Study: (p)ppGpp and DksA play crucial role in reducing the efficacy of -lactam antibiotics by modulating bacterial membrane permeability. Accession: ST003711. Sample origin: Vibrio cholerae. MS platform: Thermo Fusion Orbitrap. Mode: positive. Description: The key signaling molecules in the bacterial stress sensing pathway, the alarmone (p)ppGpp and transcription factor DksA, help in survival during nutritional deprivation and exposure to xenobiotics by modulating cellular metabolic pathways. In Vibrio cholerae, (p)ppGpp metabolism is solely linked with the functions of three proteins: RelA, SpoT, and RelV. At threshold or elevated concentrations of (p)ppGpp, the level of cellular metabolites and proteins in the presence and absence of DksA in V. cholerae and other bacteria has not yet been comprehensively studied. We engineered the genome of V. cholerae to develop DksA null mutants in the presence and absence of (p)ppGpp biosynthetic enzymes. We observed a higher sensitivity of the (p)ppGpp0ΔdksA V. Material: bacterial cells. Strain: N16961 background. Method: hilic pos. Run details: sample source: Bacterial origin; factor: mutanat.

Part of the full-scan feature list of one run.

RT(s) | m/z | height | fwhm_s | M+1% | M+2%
349 | 323.2987 | 6.9e3 | 207 | - | -
351 | 141.1135 | 4.9e4 | 11 | - | -
351 | 160.9014 | 2.6e4 | 20 | - | -
351 | 209.1285 | 1.8e4 | 7 | - | -
351 | 236.1493 | 1.8e4 | 16 | - | -
351 | 297.2399 | 1.4e4 | 82 | - | -
351 | 169.1336 | 1.1e4 | 55 | - | -
351 | 195.1208 | 1.1e4 | 51 | - | -
351 | 107.0704 | 8.6e3 | 85 | - | -
351 | 168.1132 | 7.3e3 | 9 | - | -
351 | 115.0754 | 6.9e3 | 167 | - | -
351 | 178.9717 | 6.7e3 | 29 | - | -
351 | 99.0806 | 6.6e3 | 18 | - | -
351 | 168.8622 | 5.5e3 | 9 | - | -
351 | 177.0071 | 5.5e3 | 9 | - | -
351 | 252.9043 | 5.4e3 | 7 | - | -
351 | 596.4533 | 4.8e3 | 14 | - | -
351 | 483.0761 | 4.7e3 | 11 | - | -
353 | 176.8753 | 4.8e4 | 23 | - | -
353 | 94.9297 | 3.5e4 | 28 | - | -
353 | 838.1646 | 2.1e4 | 9 | - | -
353 | 204.2264 | 1.3e4 | 41 | - | -
353 | 178.8735 | 1.2e4 | 18 | - | -
353 | 332.1816 | 1.1e4 | 12 | - | -
353 | 278.9556 | 1.0e4 | 27 | - | -
353 | 296.0295 | 8.2e3 | 7 | - | -
353 | 242.7948 | 7.8e3 | 34 | - | -
353 | 316.7274 | 5.0e3 | 14 | - | -
353 | 239.2231 | 4.3e3 | 16 | - | -
355 | 207.0976 | 4.6e4 | 7 | - | -
355 | 85.0762 | 2.9e4 | 9 | - | -
355 | 198.1601 | 2.3e4 | 9 | - | -
355 | 352.2708 | 1.9e4 | 11 | - | -
355 | 239.1867 | 9.0e3 | 7 | - | -
355 | 78.9558 | 8.1e3 | 23 | - | -
355 | 178.0355 | 7.3e3 | 151 | - | -
355 | 240.1706 | 7.3e3 | 7 | - | -
355 | 158.0965 | 6.7e3 | 16 | - | -
355 | 244.7921 | 5.9e3 | 27 | - | -
355 | 318.7247 | 5.8e3 | 25 | - | -
355 | 175.1635 | 5.8e3 | 34 | - | -
355 | 256.2635 | 4.6e3 | 27 | - | -
356 | 886.0452 | 3.6e4 | 7 | 26 | -
356 | 246.1813 | 3.2e4 | 11 | - | -
356 | 335.0043 | 2.8e4 | 7 | - | -
356 | 235.1441 | 2.7e4 | 9 | - | -
356 | 262.9121 | 2.4e4 | 7 | - | -
356 | 870.0710 | 1.6e4 | 7 | - | -
356 | 191.1024 | 1.1e4 | 7 | - | -
356 | 320.8708 | 1.0e4 | 7 | - | -
356 | 224.1282 | 9.6e3 | 12 | - | -
356 | 248.1856 | 7.1e3 | 9 | - | -
356 | 217.1071 | 5.2e3 | 25 | - | -
356 | 199.1917 | 4.9e3 | 11 | - | -
356 | 115.0503 | 4.8e3 | 16 | - | -
356 | 290.0636 | 4.6e3 | 7 | - | -
358 | 355.0114 | 6.0e4 | 9 | - | -
358 | 832.1155 | 2.7e4 | 7 | - | -
358 | 392.9675 | 2.6e4 | 7 | - | -
358 | 199.1567 | 2.2e4 | 7 | - | -
358 | 235.1540 | 2.2e4 | 274 | - | -
358 | 299.1004 | 1.9e4 | 9 | - | -
358 | 757.4389 | 1.3e4 | 9 | - | -
358 | 318.1661 | 1.3e4 | 14 | - | -
358 | 348.1765 | 1.1e4 | 11 | - | -
358 | 397.3063 | 9.6e3 | 7 | - | -
358 | 252.1806 | 8.1e3 | 156 | - | -
358 | 96.9278 | 6.6e3 | 23 | - | -
358 | 263.2492 | 5.6e3 | 45 | - | -
360 | 173.9848 | 5.3e4 | 19 | - | -
360 | 357.0084 | 3.6e4 | 9 | - | -
360 | 806.0788 | 3.5e4 | 7 | - | -
360 | 310.9018 | 3.4e4 | 11 | - | -
360 | 172.9564 | 3.1e4 | 14 | - | -
360 | 508.0033 | 3.0e4 | 7 | - | -
360 | 359.0072 | 2.6e4 | 9 | - | -
360 | 153.9790 | 1.9e4 | 19 | - | -
360 | 215.0113 | 1.6e4 | 21 | - | -
360 | 212.9248 | 1.5e4 | 14 | - | -
360 | 174.9534 | 1.1e4 | 12 | - | -
362 | 673.9466 | 5.4e4 | 5 | - | -
362 | 657.9728 | 3.4e4 | 7 | - | -
362 | 200.1757 | 2.6e4 | 9 | - | -
362 | 193.0819 | 2.6e4 | 7 | - | -
362 | 574.0585 | 2.4e4 | 5 | - | -
362 | 192.1594 | 1.4e4 | 14 | - | -
362 | 145.0972 | 1.1e4 | 27 | - | -
362 | 923.2105 | 1.0e4 | 11 | - | -
362 | 334.1610 | 9.1e3 | 11 | - | -
362 | 358.1974 | 8.2e3 | 9 | - | -
362 | 111.9845 | 7.9e3 | 14 | - | -
363 | 684.0007 | 5.8e4 | 5 | - | -
363 | 620.0170 | 5.4e4 | 5 | - | -
363 | 625.1155 | 4.9e4 | 7 | - | -
363 | 757.2653 | 4.7e4 | 9 | - | -
363 | 204.0867 | 2.6e4 | 11 | - | -
363 | 558.0635 | 2.4e4 | 16 | - | -
363 | 530.0684 | 2.1e4 | 9 | - | -
363 | 923.7114 | 1.9e4 | 7 | - | -
363 | 923.4608 | 1.8e4 | 9 | 87 | -
365 | 375.1146 | 4.9e4 | 7 | - | -
365 | 457.1120 | 4.9e4 | 11 | - | -
365 | 648.2724 | 4.7e4 | 7 | - | -
365 | 547.9007 | 3.0e4 | 14 | 37 | -
365 | 469.2771 | 2.7e4 | 27 | - | -
365 | 607.9491 | 2.6e4 | 18 | 43 | 60
365 | 565.9114 | 2.5e4 | 14 | - | -
365 | 516.0529 | 2.1e4 | 9 | - | -
365 | 213.0983 | 1.9e4 | 7 | - | -
365 | 584.0193 | 1.9e4 | 7 | - | -
365 | 662.9133 | 1.8e4 | 7 | - | -
365 | 927.4599 | 1.8e4 | 7 | - | -
365 | 195.0055 | 1.7e4 | 14 | - | -
365 | 559.0950 | 1.7e4 | 18 | - | -
365 | 587.9446 | 1.6e4 | 21 | - | -
365 | 286.0325 | 1.4e4 | 7 | - | -
365 | 156.9776 | 1.4e4 | 16 | - | -
365 | 376.1018 | 1.4e4 | 14 | - | -
365 | 157.9747 | 1.4e4 | 27 | - | -
365 | 816.1071 | 9.7e3 | 19 | - | -
367 | 546.0634 | 6.2e4 | 7 | - | -
367 | 187.1078 | 5.9e4 | 7 | - | -
367 | 576.0740 | 5.8e4 | 9 | - | -
367 | 568.9219 | 5.6e4 | 14 | 19 | -
367 | 285.0848 | 5.1e4 | 9 | - | -
367 | 213.1234 | 5.0e4 | 14 | - | -
367 | 149.0576 | 4.8e4 | 7 | - | -
367 | 243.0064 | 4.7e4 | 7 | - | -
367 | 157.0608 | 4.7e4 | 14 | - | -
367 | 550.1147 | 4.6e4 | 5 | - | -
367 | 566.9225 | 4.3e4 | 18 | 50 | -
367 | 529.8900 | 4.3e4 | 12 | 19 | -
367 | 174.8864 | 3.5e4 | 7 | - | -
367 | 626.9435 | 3.5e4 | 16 | 46 | 82
367 | 649.9324 | 3.5e4 | 12 | 36 | -
367 | 476.9789 | 2.7e4 | 12 | - | -
367 | 344.1818 | 2.7e4 | 11 | - | -
367 | 587.9171 | 2.4e4 | 12 | - | -
367 | 131.0340 | 2.4e4 | 7 | - | -
367 | 198.0042 | 2.2e4 | 19 | - | -
367 | 564.9277 | 2.1e4 | 21 | - | -
367 | 132.0768 | 2.0e4 | 7 | - | -
367 | 556.9011 | 1.8e4 | 12 | - | -
367 | 568.1380 | 1.7e4 | 7 | - | -
367 | 627.8673 | 1.5e4 | 11 | - | -
367 | 457.9842 | 1.5e4 | 14 | - | -
367 | 254.1500 | 1.5e4 | 7 | - | -
367 | 927.7097 | 1.5e4 | 7 | - | -
367 | 597.9279 | 1.5e4 | 9 | - | -
367 | 616.9224 | 1.5e4 | 11 | - | -
367 | 645.9383 | 1.4e4 | 19 | - | -
367 | 574.9117 | 1.4e4 | 16 | - | -
367 | 416.9576 | 1.4e4 | 14 | - | -
367 | 602.9437 | 1.4e4 | 32 | - | -
367 | 561.9169 | 1.3e4 | 14 | - | -
367 | 306.0755 | 1.0e4 | 7 | - | -
367 | 200.0046 | 9.2e3 | 34 | - | -
367 | 546.9173 | 8.2e3 | 11 | - | -
367 | 621.9381 | 8.0e3 | 12 | - | -
367 | 180.0768 | 7.6e3 | 11 | - | -
367 | 624.9494 | 7.5e3 | 11 | - | -
367 | 156.9757 | 7.3e3 | 23 | - | -
369 | 922.3890 | 6.2e4 | 7 | 50 | -
369 | 231.0977 | 5.3e4 | 9 | - | -
369 | 405.0096 | 4.4e4 | 9 | - | -
369 | 127.0391 | 3.4e4 | 7 | - | -
369 | 605.0182 | 3.2e4 | 7 | - | -
369 | 162.1125 | 2.8e4 | 12 | - | -
369 | 603.9275 | 2.8e4 | 16 | 61 | 57
369 | 379.0637 | 2.1e4 | 7 | - | -
369 | 134.0449 | 1.9e4 | 7 | - | -
369 | 233.1133 | 1.7e4 | 9 | - | -
369 | 85.0286 | 1.5e4 | 7 | - | -
369 | 159.0765 | 1.4e4 | 7 | - | -
369 | 253.1296 | 1.1e4 | 9 | - | -
369 | 369.2134 | 1.0e4 | 7 | - | -
369 | 262.1035 | 8.9e3 | 9 | - | -
369 | 201.1234 | 5.6e3 | 16 | - | -
370 | 273.0484 | 6.0e4 | 7 | - | -
370 | 270.1449 | 5.9e4 | 7 | - | -
370 | 356.0760 | 4.5e4 | 7 | - | -
370 | 689.1218 | 4.2e4 | 9 | 21 | -
370 | 728.1427 | 3.9e4 | 7 | - | -
370 | 289.0919 | 3.8e4 | 7 | - | -
370 | 276.1191 | 3.4e4 | 7 | - | -
370 | 258.1449 | 2.8e4 | 9 | - | -
370 | 230.1500 | 2.7e4 | 7 | - | -
370 | 145.0496 | 2.5e4 | 7 | - | -
370 | 74.0602 | 2.4e4 | 12 | - | -
370 | 766.0997 | 1.7e4 | 11 | - | -
370 | 768.1994 | 1.7e4 | 7 | - | -
370 | 97.0285 | 1.6e4 | 9 | - | -
370 | 315.1088 | 1.5e4 | 11 | - | -
370 | 799.1273 | 1.5e4 | 9 | - | -
370 | 582.9384 | 1.4e4 | 21 | - | -
370 | 483.9938 | 1.2e4 | 7 | - | -
370 | 248.0911 | 1.0e4 | 7 | - | -
370 | 525.8961 | 8.9e3 | 14 | - | -
370 | 144.0656 | 8.8e3 | 11 | - | -
370 | 370.0314 | 7.7e3 | 11 | - | -
